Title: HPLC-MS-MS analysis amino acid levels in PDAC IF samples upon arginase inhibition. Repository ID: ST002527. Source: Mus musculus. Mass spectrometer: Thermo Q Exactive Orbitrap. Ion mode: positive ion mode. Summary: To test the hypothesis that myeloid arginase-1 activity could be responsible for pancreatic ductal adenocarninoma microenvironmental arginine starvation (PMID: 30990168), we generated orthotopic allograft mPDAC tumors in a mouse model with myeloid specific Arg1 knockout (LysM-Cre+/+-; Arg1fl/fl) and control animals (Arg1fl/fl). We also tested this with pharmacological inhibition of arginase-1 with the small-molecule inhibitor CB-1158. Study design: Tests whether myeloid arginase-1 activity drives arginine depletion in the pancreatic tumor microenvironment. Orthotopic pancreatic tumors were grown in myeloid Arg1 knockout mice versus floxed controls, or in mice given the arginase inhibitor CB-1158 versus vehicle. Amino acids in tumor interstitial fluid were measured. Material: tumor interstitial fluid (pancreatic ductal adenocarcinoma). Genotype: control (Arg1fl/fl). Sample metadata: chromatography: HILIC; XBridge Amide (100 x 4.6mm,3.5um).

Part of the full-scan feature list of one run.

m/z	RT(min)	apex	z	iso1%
423.162	6.90	1.3e5	-	-
290.159	6.90	1.2e5	-	-
251.101	6.90	1.2e5	-	-
86.071	6.90	1.1e5	-	-
265.178	6.90	1.0e5	-	-
197.960	6.90	9.7e4	-	-
187.096	6.90	8.7e4	-	-
188.128	6.90	8.2e4	-	-
98.096	6.90	7.1e4	-	-
261.131	6.90	6.7e4	-	-
123.092	6.90	6.6e4	-	-
121.974	6.90	6.6e4	-	-
344.227	6.90	6.2e4	-	-
162.112	6.90	5.9e4	-	-
312.264	6.90	5.6e4	-	-
238.987	6.90	5.5e4	-	-
123.084	6.90	4.3e4	-	-
404.142	6.90	4.3e4	-	-
75.055	6.90	4.2e4	-	-
110.071	6.90	3.8e4	-	-
418.243	6.90	3.0e4	-	-
194.117	6.92	8.5e5	-	-
236.150	6.92	7.8e5	-	-
199.180	6.92	7.4e5	1	11
210.133	6.92	6.8e5	-	-
166.072	6.92	5.8e5	1	8
198.010	6.92	4.2e5	-	-
402.233	6.92	3.6e5	-	-
137.064	6.92	3.5e5	-	-
137.028	6.92	2.8e5	-	-
209.987	6.92	1.7e5	-	-
182.048	6.92	1.7e5	-	-
239.211	6.92	1.6e5	-	-
298.114	6.92	1.4e5	-	-
200.007	6.92	1.2e5	-	-
287.196	6.92	1.1e5	-	-
242.113	6.92	1.1e5	-	-
211.984	6.92	1.0e5	-	-
137.025	6.92	9.9e4	-	-
274.081	6.92	9.6e4	-	-
